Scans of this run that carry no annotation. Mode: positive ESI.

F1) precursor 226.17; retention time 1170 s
83.0308	2
114.0353	2
141.9855	9
144.0509	3
149.9719	6
155.1410	3
163.9534	4
167.0418	2
169.9524	100
179.8708	3
183.9358	100
193.9602	26
208.0584	12
209.0409	3
209.7985	3
211.0970	13

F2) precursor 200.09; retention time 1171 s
74.0388	3
84.8724	10
90.9971	7
101.1164	4
107.9747	4
108.9549	4
124.9722	4
125.9432	13
126.9385	22
131.8582	5
137.9711	5
139.9843	8
154.0203	11
154.8677	51
157.0019	6
157.9997	10
158.9280	8
167.0576	4
167.9498	55
172.0319	100
182.0183	98
182.9224	31

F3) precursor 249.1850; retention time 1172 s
132.9848	3
147.1295	3
167.1158	4
173.0048	4
174.9461	5
186.9776	3
189.0720	9
191.1957	5
193.0215	5
202.8992	12
204.9644	8
206.9761	7
212.9351	4
216.2455	3
216.9766	14
231.0822	100
233.1877	3

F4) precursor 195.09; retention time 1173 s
88.9288	11
130.8598	3
132.9397	7
134.8412	5
137.8981	14
149.0086	5
153.0669	3
158.9762	2
162.8246	100
167.1333	2
177.0554	24
180.0025	3

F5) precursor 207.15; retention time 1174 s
71.9544	16
82.8692	2
88.8602	34
100.8827	5
132.9518	37
134.9230	3
144.9905	30
150.8919	100
160.9520	17
162.1436	8
165.0275	14
173.7861	2
174.8799	34
176.9882	4
188.9902	47
190.1988	5

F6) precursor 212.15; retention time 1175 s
98.9506	3
108.0346	3
126.0220	11
126.9664	4
129.9514	2
134.0567	4
135.1107	2
147.8818	2
151.8759	2
152.8801	6
163.0814	10
163.8782	3
165.9409	4
169.9380	100
179.8676	19
180.9454	2
184.2253	3
194.0019	42
194.8338	25
196.0396	3

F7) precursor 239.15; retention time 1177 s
71.8907	20
77.9888	12
88.9569	9
90.9853	7
132.9867	9
138.9909	10
150.8675	6
152.1143	5
153.8685	4
157.0772	4
165.0565	17
170.9423	12
182.0176	100
183.0429	5
195.1929	21
196.1152	4
203.0558	9
206.8966	73
208.8375	64
211.0806	11
221.0211	79
222.9322	9

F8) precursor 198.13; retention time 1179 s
124.9483	10
127.9540	4
136.1215	3
153.0353	3
166.0018	19
170.1373	15
179.9458	100
181.0981	4

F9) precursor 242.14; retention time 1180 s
80.9410	3
135.1283	4
143.0108	5
152.1318	3
157.9681	17
171.9637	3
177.8703	6
180.8838	3
182.1224	12
183.8853	3
185.9945	84
192.8792	19
195.8221	11
197.1736	5
197.8895	11
198.9476	2
199.9931	100
208.8571	4
210.0764	16
214.0627	8
223.9791	61
224.8870	26

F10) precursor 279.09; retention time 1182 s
148.8402	55
185.7916	4
200.9114	86
203.8632	5
204.7822	100
219.0180	3
222.9736	5
233.1144	7
234.8400	3
246.9483	42
261.0280	16

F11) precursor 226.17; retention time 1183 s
90.9017	3
107.9566	2
140.0012	4
141.9836	7
144.1222	4
146.0795	9
147.9593	2
150.8817	2
166.0488	5
166.9532	3
168.9931	3
169.9928	100
180.0372	5
183.9557	73
193.9559	3
198.0566	6
208.0558	28
208.9632	5
209.8233	11

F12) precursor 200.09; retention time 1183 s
59.9685	5
96.9544	5
99.8758	6
108.0394	3
110.9848	13
117.9637	4
125.0715	6
125.9993	18
126.9690	15
129.9996	12
136.0065	5
137.8843	5
140.0034	14
140.9608	3
142.9155	7
154.1172	3
154.8138	76
156.8747	8
167.8457	49
172.0441	100
182.0325	52
182.8539	33

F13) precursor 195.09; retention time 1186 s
82.8728	4
87.9600	5
88.9446	8
96.9513	8
101.0985	8
117.0305	4
123.1236	2
125.0065	6
126.8849	4
130.9186	18
132.9167	20
135.0833	13
136.9979	7
138.0190	64
149.0759	15
150.9483	15
152.8689	10
164.9458	3
167.1289	4
176.9797	100
177.9469	7

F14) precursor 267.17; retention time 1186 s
122.9421	4
134.1707	3
142.0723	3
155.0200	11
170.8708	3
185.0881	4
188.8957	7
190.0557	4
195.0531	14
197.0418	4
204.9885	3
207.1739	8
210.9628	33
220.9375	20
225.2319	6
230.9612	10
235.0670	20
239.1501	3
248.9730	42
250.8028	100
252.0289	3
258.0363	4

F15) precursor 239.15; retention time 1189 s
71.9270	9
82.9545	4
88.9853	4
90.8636	8
133.0830	10
138.8189	5
151.0916	11
152.9491	4
175.1187	5
177.0594	4
182.0995	100
193.0906	9
195.1271	41
195.9622	10
196.9639	10
203.0983	8
207.0317	50
209.0940	23
221.0356	51
222.0490	6
222.9114	7
224.8738	5

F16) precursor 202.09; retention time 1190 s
96.0693	8
108.8900	3
124.1625	7
127.9043	4
131.9418	15
139.1161	2
141.9634	3
145.9091	100
156.8723	3
160.0387	7
166.1312	5
169.9863	39
173.0414	3
174.2037	2
184.0427	24
185.0871	35

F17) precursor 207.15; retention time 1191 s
71.9265	28
104.9309	2
107.0090	6
116.9596	2
123.0276	10
128.8573	8
130.8739	7
132.9170	89
136.8315	3
144.1892	3
145.0078	45
147.0524	11
148.9832	5
151.0018	100
161.1829	10
163.0662	4
165.0281	27
178.8823	12
189.0704	53
190.1003	4
190.8168	7

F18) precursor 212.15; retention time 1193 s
80.9451	2
83.0449	5
119.0957	3
134.9093	3
137.8606	3
152.9249	4
162.9595	18
170.0116	100
176.0667	2
179.7962	14
181.9204	5
184.0112	5
194.0770	19
194.9518	19

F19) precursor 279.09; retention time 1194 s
148.8989	51
166.9619	3
200.9028	100
203.9552	3
204.7604	58
246.9608	33
261.1256	10

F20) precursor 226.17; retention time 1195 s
73.9633	2
119.9576	3
137.8426	5
142.0257	12
144.0662	6
147.9200	3
162.1127	3
162.9849	3
168.1200	3
169.9034	100
179.8549	8
181.9213	6
184.1363	51
194.1052	5
197.9762	4
208.0668	9
208.9634	2
209.7959	6
211.0050	5

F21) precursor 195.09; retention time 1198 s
89.0054	8
130.8440	3
132.9124	3
135.1232	4
137.9347	11
138.9955	3
148.8284	2
150.8870	2
162.1918	5
162.8031	100
176.8728	13

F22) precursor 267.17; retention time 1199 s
134.9896	6
146.9210	4
152.9409	15
154.8612	19
177.0319	6
178.9807	10
181.0454	4
190.0229	21
207.0068	21
207.9024	8
210.9477	24
211.9048	7
216.7881	7
221.0537	12
222.9530	18
225.1021	18
234.9561	34
236.8271	9
239.0906	11
249.1330	83
250.0117	11
250.8985	100

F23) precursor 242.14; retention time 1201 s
101.9504	10
116.0338	2
122.9557	2
134.1120	3
157.9252	10
161.8555	3
163.1608	4
167.8667	2
173.9630	4
181.9642	2
186.0591	100
196.7992	4
198.1219	12
199.9588	53
205.9178	11
207.1341	2
209.8302	22
212.0265	4
214.0000	5
223.9903	71
225.0821	14

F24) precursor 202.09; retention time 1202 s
101.8998	6
127.8868	4
131.8773	5
138.1274	5
141.8965	6
145.9569	100
160.0241	3
167.0560	8
174.1023	20
183.9725	26
184.9225	11

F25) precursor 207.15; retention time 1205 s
71.8765	20
76.0307	3
88.8813	37
97.0337	3
108.9676	2
118.9409	6
132.9473	68
135.1161	2
143.0042	4
144.9878	26
146.8678	6
149.0038	9
150.9096	100
160.9064	16
161.9102	3
165.0590	16
173.9629	2
174.8238	37
179.1670	13
188.9334	74
191.0229	5
192.8473	3

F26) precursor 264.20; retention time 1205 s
106.9615	2
121.9647	4
161.8844	3
166.0557	4
172.9562	5
190.0749	5
191.0775	34
200.0452	13
206.9877	9
207.8707	5
217.9218	5
218.9607	42
220.0822	5
221.8858	49
230.7760	3
231.9649	100
236.0779	15
246.0087	76
247.1709	25

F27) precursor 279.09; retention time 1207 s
148.9085	70
185.9294	3
200.9114	58
204.7965	100
210.9636	2
219.0012	2
223.0474	7
232.8751	4
247.0777	30
261.1219	11

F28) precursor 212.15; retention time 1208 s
94.0021	4
122.9663	4
125.8641	6
134.0442	2
152.0409	7
154.1074	3
162.9637	11
166.0491	6
170.0959	100
176.0935	6
179.9763	33
181.7925	9
183.9762	12
193.9474	60
194.8736	11
196.9167	2

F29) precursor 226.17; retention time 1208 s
105.8609	3
111.0041	5
140.1163	2
141.0310	2
141.8517	21
144.1199	2
148.0412	2
149.9664	3
155.9709	3
163.0298	2
169.9493	100
173.1310	2
181.1737	3
182.9136	4
184.0882	77
194.0529	21
198.1405	10
208.0749	38
209.0734	22
209.8675	5
210.8719	15

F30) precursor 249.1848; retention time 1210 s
132.9473	3
161.1379	2
165.0006	4
166.9689	4
170.8506	3
173.0440	6
175.0121	2
189.0691	17
191.1136	6
193.0325	4
203.0968	5
207.0684	8
213.0832	5
216.9409	17
221.1171	5
230.9850	100

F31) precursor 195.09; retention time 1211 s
89.0797	4
93.0607	2
96.8995	4
126.9947	3
134.9684	2
138.0109	13
145.1613	2
148.9313	14
162.1022	5
162.7988	100
176.9219	31

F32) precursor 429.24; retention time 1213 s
155.1515	2
228.8297	2
282.9873	2
293.0339	3
309.1331	36
319.1908	3
326.8649	2
329.2643	4
333.1584	4
341.0353	7
347.1605	2
365.4171	4
371.0206	8
383.0830	100
397.0655	12
411.2720	9

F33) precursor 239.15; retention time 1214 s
77.9352	6
83.0584	5
90.9352	10
119.0484	3
138.0145	5
141.1179	3
147.0013	4
149.1790	6
152.9871	4
170.9243	7
179.1336	18
181.1256	4
182.0742	100
182.8824	4
195.1240	22
197.0228	7
202.8289	5
206.9212	72
208.0455	4
208.9894	46
221.0736	44
222.1626	5

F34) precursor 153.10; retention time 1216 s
83.9226	4
94.9105	4
109.0479	2
110.9884	3
120.9190	100
125.0830	13
138.9596	11

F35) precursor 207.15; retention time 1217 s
71.9280	12
72.9483	3
88.9704	26
100.8580	2
130.9401	3
132.8926	47
136.8840	4
138.8691	3
144.9661	30
146.8789	14
149.0078	5
150.9826	100
165.0977	27
171.1589	5
174.8565	53
179.1262	4
188.9925	36
189.7993	3

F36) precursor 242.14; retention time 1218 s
90.8725	3
95.0041	4
99.9946	5
101.8878	3
133.0020	3
154.1190	4
157.8043	7
163.0342	7
175.0815	5
180.0353	6
182.9602	4
185.8612	87
188.9695	3
197.1085	4
198.0375	4
199.1112	3
199.9809	100
210.0589	50
224.0433	53
224.9215	34
225.7634	4
233.0354	3

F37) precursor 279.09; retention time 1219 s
144.8626	2
148.8589	56
166.9981	3
200.8412	68
204.7832	100
208.9621	4
222.9989	7
232.9931	6
234.9088	3
243.1620	3
246.9738	31
260.8654	8
275.0980	3

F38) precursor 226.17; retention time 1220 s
125.9730	3
141.8868	18
147.9146	10
150.0929	3
156.0252	2
164.0298	3
166.1314	4
169.9751	100
183.9229	97
185.0325	2
191.0849	4
194.0226	13
196.0778	3
198.1143	3
206.1711	3
207.9116	27
209.0611	6

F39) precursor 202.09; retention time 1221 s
82.0442	3
101.9406	13
106.8624	4
124.0123	25
127.1289	3
131.9794	13
137.8893	5
141.8812	4
145.9357	100
146.9801	10
160.2010	4
166.2027	6
183.7958	38
184.9404	30

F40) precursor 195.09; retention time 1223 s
88.9216	4
98.9384	2
133.0037	6
134.9701	3
135.9948	3
137.8643	19
144.8663	2
152.9089	3
162.7978	100
167.1094	2
176.9685	29

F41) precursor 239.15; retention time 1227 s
78.0049	8
88.8725	13
90.8685	11
114.9902	6
123.0276	14
130.0491	5
133.0949	12
148.9544	8
153.9473	5
176.9489	6
178.9320	8
179.8498	9
182.0049	100
193.0847	22
195.0392	64
196.0602	11
197.1209	6
203.1945	5
206.9184	76
209.0176	26
221.0520	69
223.0433	11

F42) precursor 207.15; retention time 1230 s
71.8848	21
88.9487	40
104.9578	5
107.0797	6
119.1240	4
123.0607	9
128.9615	12
132.0354	3
133.0232	90
134.9164	3
136.8345	8
144.8484	20
146.8635	4
148.9299	9
150.9368	100
160.9226	25
165.0365	14
171.0367	3
179.0780	10
188.9785	57
189.9886	9
191.9652	8

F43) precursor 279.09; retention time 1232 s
148.8717	53
166.8069	9
179.0651	3
180.8232	2
200.9602	100
204.7921	72
219.1204	3
221.0449	2
222.8702	4
226.8644	3
230.9815	3
233.0045	3
235.1618	3
246.9797	36
249.0793	3
261.0694	12
275.1885	6

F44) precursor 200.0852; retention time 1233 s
102.0453	3
115.9167	3
123.0524	3
124.0501	4
125.0311	5
126.1053	5
126.9365	17
129.9600	4
130.9167	2
135.9656	4
140.9918	8
143.8374	9
153.9301	10
154.8430	48
157.9766	13
164.0291	4
164.9167	3
167.9276	65
171.9767	100
182.0246	40
183.0115	62

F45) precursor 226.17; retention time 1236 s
87.9498	4
123.8566	2
126.9476	3
138.9635	4
142.0199	9
144.0412	4
148.1210	8
162.9451	3
169.8828	100
172.9564	3
183.9828	71
194.0004	13
207.9386	38
209.0652	6

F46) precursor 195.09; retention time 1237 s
88.9492	11
96.9454	4
127.0473	3
135.0623	6
136.9661	6
138.0134	13
138.8911	3
148.8665	5
150.9077	5
162.8308	100
166.9483	6
176.9691	15

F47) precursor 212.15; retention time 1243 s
83.0335	3
95.0384	3
119.9972	4
126.1257	21
138.9469	13
141.8820	2
150.9690	2
163.0215	11
169.0564	2
170.0413	100
179.9715	8
182.0180	4
184.0297	19
193.8013	28
194.9278	17

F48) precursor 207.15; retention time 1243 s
71.9367	23
73.0456	3
88.9027	50
90.9179	3
100.8690	3
108.9391	3
130.9497	2
132.9849	59
145.1167	31
146.9676	6
149.8644	3
150.9988	100
161.1364	2
162.0343	4
162.9725	5
165.0025	12
173.8736	7
179.1270	5
188.9443	39
190.9242	3
192.0513	3

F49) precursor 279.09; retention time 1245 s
148.8439	42
166.8465	4
200.9493	100
204.1740	6
204.8063	84
207.1132	3
210.9580	2
218.9473	4
222.9868	3
232.9469	15
246.8916	36
261.0719	4

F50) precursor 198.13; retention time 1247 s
68.9465	3
70.9739	4
106.9613	3
112.0374	2
112.9125	8
120.0519	5
123.8737	14
124.9578	10
127.8660	3
135.9039	8
137.9713	3
142.1264	3
152.0031	5
164.9749	9
165.9655	30
170.1899	10
179.9202	100
181.0448	11
182.0020	7

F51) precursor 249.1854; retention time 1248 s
132.8942	2
151.0117	2
159.9873	3
173.0179	3
174.8644	5
177.0585	3
181.8956	7
187.0822	2
189.0916	10
191.0218	4
193.0147	6
202.9724	11
205.0738	3
206.9596	6
216.8162	15
221.0021	3
231.1030	100
232.1955	3
232.9620	3

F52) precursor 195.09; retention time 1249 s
80.9526	3
106.8811	6
126.8917	3
132.9389	9
135.1321	18
136.0240	4
137.0521	11
137.9128	78
148.8766	21
150.8749	9
153.0411	5
167.0684	10
174.8333	2
177.0961	100
177.8333	2

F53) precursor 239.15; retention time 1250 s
77.8956	22
90.9154	15
92.8856	14
110.9904	5
121.1215	5
132.9746	15
139.0359	7
165.9118	5
177.0343	23
180.9604	6
181.9611	100
182.9958	12
193.0421	6
195.0887	45
196.7855	8
202.9853	15
207.0105	36
208.8646	27
212.0431	6
221.0852	52
222.0891	10
222.9105	9

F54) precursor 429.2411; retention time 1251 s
155.0247	5
259.0276	4
265.3122	8
280.8636	4
291.1415	17
292.9481	8
301.1942	7
303.2116	4
309.1063	5
318.8717	15
331.1511	13
341.0630	100
349.1588	11
358.2861	8
360.9260	24
365.3431	10
382.9531	74
397.0666	7
411.1373	48
413.3224	9
416.7512	5
420.1508	23

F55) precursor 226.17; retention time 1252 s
141.9986	14
151.9373	3
169.9645	100
175.8911	2
179.9222	11
182.0346	5
183.9208	93
193.9987	7
197.0047	2
208.0333	30
209.1704	6

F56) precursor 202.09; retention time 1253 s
102.1153	3
123.9641	14
132.0449	6
139.1396	5
141.0319	20
142.1583	10
144.0833	3
145.9690	100
155.8221	15
156.9503	7
157.8724	8
165.9613	8
167.9547	6
169.9240	62
171.9583	3
173.9979	12
184.0598	34
185.0004	13
186.9648	6

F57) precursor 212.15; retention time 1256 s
81.9697	3
141.9871	6
163.0208	6
164.9469	3
166.8678	4
169.9033	100
175.8612	4
180.0642	10
183.8736	10
194.0911	30
194.9301	19

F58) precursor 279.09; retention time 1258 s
148.8260	66
166.9937	3
186.0722	3
200.9199	88
204.8077	100
219.0672	2
222.9347	8
232.8398	5
235.0181	3
246.9903	38
260.9848	4

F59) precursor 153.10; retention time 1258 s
84.0913	4
106.9098	3
120.8890	100
125.0150	8
134.9921	11
138.9505	10

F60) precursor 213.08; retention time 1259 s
69.9411	6
71.9422	15
78.0133	32
82.9228	13
99.0668	8
110.9789	8
112.9485	4
137.0918	11
141.1203	6
148.9128	7
152.8666	10
156.0448	5
157.1823	18
166.8398	17
169.9728	13
171.0071	58
176.8921	38
181.0541	37
184.9280	100
192.9632	6
194.9616	77
196.0212	18

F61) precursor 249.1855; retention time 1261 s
164.9786	2
172.9384	6
175.1157	5
186.9940	3
189.1184	14
190.9611	3
193.0386	5
203.0709	3
205.1106	4
207.1432	6
213.1054	4
216.7677	13
221.0197	3
230.9897	100

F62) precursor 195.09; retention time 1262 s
82.8890	8
88.9543	36
119.0440	3
120.8841	4
126.9626	5
132.9545	28
135.0821	7
135.9993	7
136.9525	4
137.9667	67
148.9697	37
150.9358	40
152.9042	10
162.0833	3
164.9613	6
166.8809	4
176.8669	100
178.1186	7
181.0357	7

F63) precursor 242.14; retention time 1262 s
141.9904	10
158.0872	36
162.9998	19
168.1145	6
170.1110	4
182.1698	7
185.8817	83
192.0008	6
195.9555	7
197.1285	3
198.2212	5
198.7806	7
199.9444	100
204.9610	2
207.1228	10
212.1489	5
214.1136	11
215.2180	4
224.0182	59

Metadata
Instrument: LTQ Orbitrap XL
Study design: Non-target screening of polar organic contaminants in Swiss wastewater effluent using high resolution MS/MS.
Preparation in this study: LC-HRMS/MS on LTQ Orbitrap XL, positive electrospray ionization mode.
Method: positive mode, LTQ Orbitrap XL
Material: wastewater effluent
Dataset: Characterising Swiss Wastewater with HR-MS/MS 2014
Repository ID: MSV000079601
